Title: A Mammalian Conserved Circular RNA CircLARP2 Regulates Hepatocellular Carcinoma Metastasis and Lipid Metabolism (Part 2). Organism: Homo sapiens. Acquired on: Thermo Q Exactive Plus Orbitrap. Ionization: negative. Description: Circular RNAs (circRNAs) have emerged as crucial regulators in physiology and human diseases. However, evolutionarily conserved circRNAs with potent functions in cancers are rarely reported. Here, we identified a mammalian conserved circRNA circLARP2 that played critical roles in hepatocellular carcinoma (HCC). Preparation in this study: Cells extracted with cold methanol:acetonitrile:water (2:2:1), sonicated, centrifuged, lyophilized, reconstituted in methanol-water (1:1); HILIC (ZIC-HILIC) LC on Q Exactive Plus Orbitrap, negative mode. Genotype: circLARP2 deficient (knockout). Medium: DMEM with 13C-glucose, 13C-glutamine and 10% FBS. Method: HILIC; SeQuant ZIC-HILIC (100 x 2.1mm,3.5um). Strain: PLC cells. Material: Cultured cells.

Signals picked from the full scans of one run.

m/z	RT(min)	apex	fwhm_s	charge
567.341	5.04	7.3e5	3	1
555.341	5.04	6.3e5	2	1
564.331	5.04	6.2e5	2	1
249.149	5.04	6.0e5	3	1
243.196	5.04	2.4e5	3	-
498.320	5.04	1.8e5	2	-
321.243	5.04	1.5e5	2	-
294.950	5.05	2.6e5	81	-
387.156	5.05	1.8e5	3	-
188.903	5.06	4.7e5	92	-
170.944	5.06	2.2e5	75	-
453.926	5.06	1.6e5	22	1
529.325	5.07	7.5e5	2	1
526.315	5.07	6.0e5	2	1
535.345	5.07	3.7e5	2	1
537.352	5.07	3.3e5	2	1
534.342	5.07	2.0e5	2	-
532.335	5.07	1.4e5	2	-
524.834	5.07	1.3e5	15	-
539.359	5.07	2.3e5	2	1
297.243	5.07	4.2e5	2	-
533.339	5.07	2.1e5	2	-
456.846	5.07	1.5e5	9	-
597.313	5.07	1.4e5	2	-
118.927	5.09	3.6e5	4	-
158.978	5.09	2.4e5	53	-
283.137	5.09	1.6e5	3	-
392.865	5.10	2.9e5	88	-
324.877	5.10	2.5e5	23	-
383.328	5.10	1.5e5	3	-
544.266	5.11	2.4e5	2	1
479.288	5.11	5.5e5	3	1
464.278	5.11	3.1e5	3	1
335.907	5.11	1.3e5	38	-
309.174	5.12	7.7e5	8	-
367.246	5.12	2.2e5	2	-
467.288	5.12	2.1e5	2	-
168.921	5.12	1.3e5	46	-
590.347	5.13	4.0e5	2	1
593.357	5.13	2.5e5	2	1
488.840	5.14	1.5e5	30	-
430.925	5.15	3.2e5	79	-
526.294	5.15	1.7e5	3	1
283.264	5.16	1.4e5	3	-
397.894	5.16	1.7e5	32	-
297.243	5.17	2.9e5	2	1
238.932	5.17	9.0e5	80	-
614.347	5.17	1.5e5	2	-
509.336	5.17	4.4e5	2	1
199.931	5.18	2.6e5	35	-
196.922	5.18	1.5e5	91	-
134.894	5.19	5.9e5	9	-
401.172	5.19	4.1e5	2	1
240.929	5.19	3.0e5	37	-
158.978	5.19	2.2e5	4	-
555.341	5.20	5.3e5	2	1
552.331	5.20	3.5e5	3	1
505.304	5.20	2.0e5	3	1
528.841	5.20	1.5e5	16	-
420.853	5.21	1.5e5	22	-
470.881	5.21	5.4e5	64	-
342.873	5.21	4.9e5	106	-
600.854	5.21	4.5e5	59	-
502.294	5.21	3.9e5	3	1
410.860	5.21	3.2e5	44	-
317.951	5.21	2.3e5	63	-
299.259	5.21	8.6e5	2	1
266.919	5.21	6.1e5	81	-
306.919	5.22	9.0e5	80	1
646.858	5.22	1.9e5	14	-
367.246	5.22	1.3e5	2	-
402.894	5.22	8.2e5	72	-
656.885	5.22	3.9e5	22	-
271.228	5.22	3.2e5	2	1
578.871	5.22	2.7e5	29	-
623.302	5.22	2.2e5	7	-
620.293	5.22	2.1e5	6	-
736.829	5.22	2.0e5	15	-
385.939	5.22	1.5e5	23	-
538.869	5.23	4.3e5	44	-
334.906	5.24	8.9e5	82	-
622.299	5.24	6.5e5	7	-
409.343	5.24	2.6e5	2	-
742.831	5.24	1.4e5	8	-
312.172	5.24	5.5e5	15	-
526.294	5.24	8.1e5	2	1
619.289	5.24	6.6e5	8	-
529.304	5.24	5.0e5	2	1
594.281	5.24	1.3e5	2	-
118.927	5.25	3.8e5	7	-
447.144	5.25	1.4e5	13	-
379.156	5.26	4.1e5	14	-
269.212	5.26	3.1e5	3	1
295.228	5.26	1.7e5	2	-
464.278	5.28	4.6e5	2	1
467.288	5.28	2.9e5	2	1
424.174	5.28	1.5e5	2	-
557.388	5.28	8.6e5	2	1
546.351	5.28	5.6e5	2	-
547.354	5.28	4.9e5	2	-
621.362	5.28	2.9e5	2	1
619.355	5.28	2.8e5	2	-
623.368	5.28	2.4e5	2	1
480.310	5.28	2.4e5	2	-
483.320	5.28	2.1e5	2	-
676.306	5.28	2.0e5	2	1
313.164	5.28	1.9e5	10	-
617.350	5.28	1.8e5	2	-
590.346	5.28	1.6e5	2	-
611.328	5.29	4.7e5	2	1
608.318	5.29	4.3e5	2	1
620.358	5.29	1.9e5	3	-
616.345	5.29	1.7e5	2	-
255.233	5.29	1.5e5	3	-
689.349	5.29	1.4e5	2	1
618.352	5.29	2.1e5	2	-
679.317	5.29	2.1e5	2	-
535.352	5.30	3.1e5	4	-
478.848	5.32	2.3e5	7	-
421.188	5.32	1.4e5	7	-
299.259	5.32	1.4e5	2	-
104.954	5.32	2.4e5	81	-
226.963	5.33	7.7e5	104	-
362.938	5.33	3.6e5	79	1
374.906	5.33	4.6e5	76	-
442.894	5.33	4.4e5	35	-
510.883	5.33	3.5e5	7	-
308.916	5.33	3.0e5	24	-
736.829	5.33	1.9e5	7	-
590.825	5.33	1.6e5	7	-
450.263	5.33	1.5e5	2	-
588.898	5.34	7.0e5	44	1
340.940	5.34	3.0e5	7	-
606.857	5.34	2.9e5	7	-
674.844	5.34	1.7e5	4	-
376.903	5.34	1.6e5	44	-
566.900	5.34	1.5e5	44	-
403.895	5.34	1.5e5	8	-
444.891	5.34	1.3e5	6	-
275.168	5.34	4.7e5	12	1
668.842	5.34	3.1e5	31	-
724.873	5.34	2.9e5	7	-
220.846	5.34	2.7e5	109	-
118.927	5.35	3.4e5	3	-
158.978	5.35	2.1e5	14	-
392.281	5.35	1.6e5	2	-
503.298	5.35	1.6e5	3	-
510.320	5.35	1.6e5	2	-
249.964	5.35	2.6e5	38	-
505.304	5.36	1.8e5	6	-
472.437	5.36	8.9e5	2	1
526.294	5.36	5.5e5	2	1
529.304	5.36	2.6e5	3	1
644.330	5.36	2.1e5	2	-
520.266	5.37	3.2e5	3	-
394.890	5.37	3.6e5	14	-
326.903	5.37	2.9e5	14	-
460.305	5.37	2.1e5	3	-
353.927	5.37	1.4e5	30	-
464.318	5.38	3.0e5	3	-
461.309	5.38	2.5e5	3	-
523.276	5.38	1.8e5	2	-
458.298	5.38	1.4e5	3	-
588.253	5.38	1.4e5	2	-
465.322	5.38	5.6e5	2	-
463.316	5.38	4.5e5	3	-
467.328	5.38	3.9e5	2	1
466.325	5.38	2.9e5	2	-
462.312	5.38	2.8e5	3	-
469.335	5.38	1.9e5	3	-
521.269	5.38	1.4e5	2	-
134.895	5.39	5.8e5	10	-
616.362	5.39	1.8e5	2	-
465.214	5.39	1.4e5	6	-
502.294	5.40	3.9e5	3	-
581.397	5.42	8.6e5	2	1
579.390	5.42	8.5e5	2	1
705.332	5.42	6.6e5	3	1
583.403	5.42	5.9e5	2	1
577.383	5.42	5.7e5	3	-
506.325	5.42	4.0e5	2	1
575.377	5.42	2.9e5	3	-
281.248	5.42	2.9e5	3	-
655.303	5.42	2.8e5	3	1
556.318	5.42	2.7e5	3	1
838.297	5.42	1.7e5	3	1
624.305	5.42	1.6e5	3	-
723.290	5.42	1.5e5	3	-
627.315	5.42	1.3e5	4	-
578.387	5.42	5.7e5	3	-
702.322	5.42	5.4e5	3	1
576.380	5.42	5.2e5	3	-
509.335	5.42	3.8e5	3	1
574.373	5.42	3.7e5	2	-
559.328	5.42	3.0e5	3	1
773.320	5.42	3.0e5	2	1
652.293	5.42	2.5e5	3	1
585.410	5.42	2.4e5	3	-
297.243	5.42	2.3e5	3	-
841.307	5.42	1.8e5	2	1
649.385	5.42	1.5e5	2	-
770.309	5.43	2.6e5	2	1
720.280	5.43	1.3e5	3	-
422.268	5.44	2.4e5	2	-
441.253	5.45	5.5e5	8	-
442.256	5.46	1.3e5	6	-
493.353	5.46	7.9e5	2	1
491.347	5.46	6.7e5	2	-
495.360	5.46	6.5e5	2	-
625.375	5.46	6.1e5	3	-
616.345	5.46	5.9e5	3	-
530.301	5.46	5.1e5	3	1
533.312	5.46	5.1e5	3	-
492.351	5.46	4.6e5	2	-
687.342	5.46	4.0e5	3	-
497.366	5.46	3.9e5	2	-
610.325	5.46	3.9e5	3	-
489.340	5.46	3.9e5	2	-
639.320	5.46	3.6e5	3	1
614.338	5.46	3.6e5	3	-
488.337	5.46	3.6e5	2	-
686.339	5.46	2.9e5	3	-
255.233	5.46	2.8e5	3	-
744.294	5.46	2.7e5	3	-
681.296	5.46	2.4e5	2	-
539.333	5.46	2.3e5	3	-
257.212	5.46	2.3e5	3	-
757.337	5.46	2.2e5	3	-
636.310	5.46	2.1e5	2	-
684.332	5.46	2.1e5	3	-
635.307	5.46	2.0e5	2	-
693.362	5.46	2.0e5	3	-
134.865	5.46	2.0e5	8	-
464.293	5.46	1.8e5	2	-
601.300	5.46	1.7e5	3	-
486.330	5.46	1.7e5	2	-
759.343	5.46	1.6e5	3	1
487.333	5.46	1.4e5	2	-
665.345	5.46	1.4e5	2	-
618.352	5.47	8.4e5	3	-
679.316	5.47	6.9e5	3	1
688.346	5.47	3.0e5	3	-
747.303	5.47	2.9e5	3	-
535.309	5.47	1.4e5	2	-
654.308	5.47	1.4e5	2	-
620.358	5.47	8.7e5	3	-
676.306	5.47	6.5e5	3	1
689.349	5.47	5.2e5	3	1
626.277	5.47	4.3e5	3	1
528.310	5.47	3.6e5	2	1
485.279	5.47	1.9e5	6	-
627.381	5.47	1.5e5	2	-
609.322	5.48	5.9e5	3	-
697.273	5.48	1.7e5	3	-
612.331	5.48	6.6e5	3	1
617.348	5.48	6.5e5	3	-
490.344	5.48	5.2e5	2	-
629.287	5.48	4.9e5	3	1
410.237	5.48	3.6e5	7	-
637.313	5.48	3.4e5	2	1
615.342	5.48	3.1e5	3	-
685.336	5.48	3.1e5	3	-
295.228	5.48	2.9e5	2	-
612.261	5.48	2.0e5	2	1
815.292	5.48	1.7e5	3	-
538.329	5.48	1.7e5	3	-
598.289	5.48	1.7e5	3	-
657.318	5.48	1.6e5	2	-
532.299	5.48	1.5e5	3	-
496.364	5.48	1.5e5	2	-
755.330	5.48	1.5e5	3	-
531.321	5.48	1.5e5	2	-
265.266	5.48	1.5e5	2	-
756.333	5.48	1.4e5	3	-
812.281	5.48	1.4e5	3	-
705.301	5.48	1.4e5	3	-
625.305	5.48	1.4e5	3	-
655.422	5.49	3.1e5	2	1
615.272	5.49	2.2e5	4	-
234.010	5.49	5.3e5	2	-
685.266	5.50	1.6e5	3	-
423.275	5.50	1.4e5	2	-
426.285	5.50	1.3e5	2	-
549.292	5.51	7.1e5	2	1
614.269	5.51	4.5e5	3	-
281.248	5.51	3.9e5	2	-
578.219	5.51	3.9e5	2	1
488.327	5.51	3.6e5	2	-
493.344	5.51	3.1e5	2	1
492.340	5.51	3.0e5	2	-
617.279	5.51	2.9e5	2	1
489.330	5.51	2.9e5	2	-
490.333	5.51	2.8e5	3	-
415.322	5.51	1.7e5	2	-
750.244	5.51	1.6e5	2	1
487.323	5.51	1.5e5	2	-
536.253	5.51	1.5e5	2	-
616.275	5.51	1.4e5	4	-
491.337	5.52	3.0e5	2	-
682.257	5.52	2.4e5	3	1
581.229	5.52	1.9e5	2	-
486.320	5.52	1.8e5	2	-
459.302	5.55	8.5e5	3	-
588.253	5.55	8.3e5	2	1
552.203	5.55	7.1e5	3	1
533.309	5.55	5.3e5	3	1
531.302	5.55	5.1e5	2	-
656.241	5.55	4.9e5	2	1
591.263	5.55	4.2e5	2	1
535.316	5.55	4.2e5	2	1
255.233	5.55	3.3e5	3	-
555.213	5.55	3.2e5	3	1
530.299	5.55	3.2e5	3	-
528.292	5.55	2.4e5	2	-
724.228	5.55	2.4e5	3	1
601.297	5.55	2.1e5	3	1
537.322	5.55	2.0e5	2	-
599.290	5.55	1.9e5	4	-
502.294	5.55	1.8e5	2	1
527.289	5.55	1.6e5	2	-
603.303	5.55	1.5e5	3	1
526.286	5.55	1.5e5	3	-
565.246	5.55	1.5e5	2	1
532.306	5.55	3.6e5	2	-
529.295	5.55	3.2e5	2	-
659.251	5.55	2.4e5	3	1
510.236	5.55	2.2e5	3	1
606.212	5.55	2.1e5	2	1
301.217	5.55	1.8e5	2	-
600.293	5.55	1.7e5	2	-
563.240	5.55	1.6e5	2	-
792.216	5.55	1.6e5	2	-
567.253	5.55	1.4e5	2	-
669.284	5.56	1.4e5	2	1
283.268	5.57	5.4e5	3	1
277.248	5.57	2.8e5	2	-
285.275	5.57	2.7e5	2	-
281.261	5.57	6.5e5	2	1
279.255	5.57	4.8e5	3	1
271.228	5.58	5.6e5	2	1
478.330	5.58	2.2e5	4	-
575.377	5.59	3.4e5	4	-
773.319	5.59	2.9e5	3	1
770.309	5.59	2.4e5	3	-
655.302	5.59	2.4e5	4	1
581.397	5.59	8.9e5	3	1
705.332	5.59	7.3e5	3	1
583.403	5.59	6.5e5	3	1
578.387	5.59	6.4e5	3	-
577.383	5.59	6.4e5	3	-
576.380	5.59	5.6e5	3	-
702.321	5.59	4.7e5	3	1
509.335	5.59	4.6e5	3	1
506.325	5.59	3.5e5	3	1
574.373	5.59	3.0e5	3	-
559.328	5.59	3.0e5	3	1
585.410	5.59	3.0e5	3	-
386.237	5.59	2.7e5	8	-
556.317	5.59	2.6e5	2	1
652.292	5.59	2.3e5	3	1
841.307	5.59	1.5e5	3	1
627.316	5.59	1.5e5	2	-
647.377	5.59	1.4e5	4	1
339.233	5.59	1.4e5	2	-
528.309	5.62	2.9e5	2	1
285.877	5.63	3.9e5	22	-
340.860	5.63	1.9e5	21	-
310.914	5.63	1.4e5	8	-
386.291	5.63	2.7e5	2	-
498.913	5.63	1.9e5	16	-
348.858	5.65	1.5e5	16	-
524.336	5.66	1.4e5	1	-
753.254	5.66	1.5e5	3	-
493.344	5.66	6.8e5	3	-
685.266	5.66	3.7e5	3	1
619.287	5.66	2.3e5	4	-
700.215	5.66	1.8e5	2	-
497.358	5.66	1.8e5	3	-
561.331	5.66	1.5e5	3	1
818.232	5.66	1.5e5	3	1
558.321	5.66	1.5e5	3	-
648.207	5.66	1.3e5	2	-
487.324	5.67	3.9e5	3	-
491.337	5.67	7.9e5	3	-
490.334	5.67	7.7e5	3	-
578.219	5.67	7.3e5	3	1
488.327	5.67	7.1e5	3	-
492.341	5.67	7.0e5	3	-
489.331	5.67	6.8e5	3	-
617.279	5.67	6.4e5	3	1
484.314	5.67	5.8e5	3	-
495.351	5.67	5.8e5	3	1
486.321	5.67	4.7e5	3	-
581.229	5.67	4.0e5	3	1
494.348	5.67	3.8e5	3	-
485.317	5.67	3.3e5	3	-
750.244	5.67	3.2e5	3	1
281.248	5.67	2.5e5	3	-
632.227	5.67	2.2e5	3	-
635.237	5.67	1.7e5	2	-
